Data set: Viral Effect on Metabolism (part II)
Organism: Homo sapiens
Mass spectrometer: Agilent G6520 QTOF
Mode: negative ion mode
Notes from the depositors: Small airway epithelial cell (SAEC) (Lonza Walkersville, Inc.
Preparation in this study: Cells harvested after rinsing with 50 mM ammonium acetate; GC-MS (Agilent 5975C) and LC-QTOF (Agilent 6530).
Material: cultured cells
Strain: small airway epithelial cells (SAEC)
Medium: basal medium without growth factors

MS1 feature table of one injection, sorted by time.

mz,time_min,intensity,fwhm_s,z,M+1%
186.991,18.53,1.2e3,6,-,-
364.237,18.54,1.7e3,322,-,-
403.996,18.56,1.7e3,12,-,-
227.201,18.56,1.2e3,10,-,-
347.212,18.56,1.0e3,26,-,-
424.975,18.58,2.2e3,13,-,-
210.918,18.58,2.1e3,7,-,-
440.949,18.59,1.6e3,11,-,-
475.300,18.59,1.2e3,12,-,-
489.276,18.64,1.5e3,13,-,-
307.077,18.68,1.6e3,26,-,-
191.018,18.68,1.3e3,9,-,-
469.985,18.69,3.4e3,11,1,13
158.925,18.69,2.1e3,12,-,-
436.055,18.69,1.3e3,9,-,-
541.948,18.69,1.3e3,13,-,-
529.993,18.69,1.1e3,13,-,-
853.051,18.71,3.1e3,8,1,26
440.038,18.71,2.9e3,12,-,-
525.974,18.71,1.7e3,11,1,27
478.995,18.71,1.4e3,13,-,-
875.032,18.71,1.3e3,9,1,33
463.019,18.73,1.9e3,11,-,-
501.933,18.73,1.2e3,15,-,-
134.047,18.73,1.2e3,15,-,-
891.006,18.73,1.0e3,9,-,-
408.009,18.74,2.1e3,11,-,-
197.039,18.74,1.9e3,18,-,-
233.925,18.74,1.1e3,20,-,-
660.074,18.74,1.0e3,11,-,-
253.216,18.78,1.0e3,72,-,-
449.290,18.81,3.3e3,466,-,-
423.277,18.84,1.6e3,108,-,-
186.991,18.84,1.2e3,9,-,-
132.998,18.86,1.2e3,10,-,-
477.332,18.86,1.2e3,28,-,-
297.202,18.89,1.1e3,58,-,-
176.930,18.89,1.1e3,58,-,-
198.953,18.89,1.0e3,7,-,-
463.287,18.91,1.6e3,25,-,-
227.201,18.91,1.3e3,61,-,-
408.280,18.93,3.6e3,397,1,34
249.024,18.93,2.8e3,16,1,18
156.948,18.93,2.1e3,31,-,-
196.994,18.93,1.1e3,23,-,-
397.156,18.93,1.0e3,7,-,-
473.281,18.96,2.3e3,153,-,-
583.343,18.96,1.3e3,33,-,-
291.214,18.96,1.1e3,69,-,-
391.248,18.98,1.4e3,8,-,-
463.280,18.98,1.4e3,12,-,-
325.019,18.98,1.2e3,73,-,-
284.267,19.01,1.3e3,20,-,-
375.179,19.01,1.3e3,60,-,-
419.272,19.03,1.2e3,4,-,-
253.068,19.03,1.1e3,31,-,-
414.252,19.03,1.1e3,91,-,-
247.054,19.04,2.7e3,60,-,-
608.382,19.04,1.0e3,67,-,-
234.923,19.06,1.4e3,22,-,-
235.181,19.06,1.3e3,88,-,-
461.289,19.08,1.7e3,58,-,-
463.290,19.08,1.6e3,12,-,-
249.021,19.09,2.8e3,17,-,-
591.335,19.09,1.3e3,58,-,-
188.938,19.09,1.3e3,56,-,-
487.280,19.09,1.3e3,34,-,-
233.923,19.11,1.3e3,19,-,-
196.994,19.11,1.2e3,45,-,-
310.898,19.11,1.0e3,30,-,-
198.957,19.11,1.0e3,16,-,-
448.270,19.13,1.5e3,218,-,-
391.253,19.13,1.2e3,11,-,-
359.200,19.13,1.0e3,136,-,-
134.969,19.14,1.3e3,20,-,-
271.018,19.14,1.0e3,9,-,-
276.222,19.16,1.8e3,193,-,-
365.232,19.18,1.4e3,19,-,-
475.301,19.19,1.1e3,26,-,-
364.024,19.21,2.0e3,12,-,-
307.075,19.21,1.3e3,16,-,-
395.974,19.23,1.2e3,10,-,-
196.061,19.24,1.7e3,11,-,-
663.114,19.24,1.3e3,9,-,-
238.033,19.24,1.2e3,9,-,-
477.332,19.24,1.2e3,24,-,-
390.981,19.24,1.0e3,13,-,-
172.061,19.26,2.7e3,11,-,-
128.035,19.26,1.1e3,10,-,-
284.040,19.29,1.4e3,9,-,-
297.200,19.31,1.2e3,63,-,-
209.067,19.31,1.0e3,11,-,-
340.999,19.34,1.2e3,12,-,-
191.019,19.34,1.1e3,23,-,-
398.956,19.34,1.0e3,9,-,-
463.286,19.36,1.4e3,11,-,-
284.266,19.38,1.6e3,13,-,-
234.925,19.39,1.1e3,11,-,-
308.982,19.39,1.0e3,9,-,-
241.011,19.41,3.0e3,12,-,-
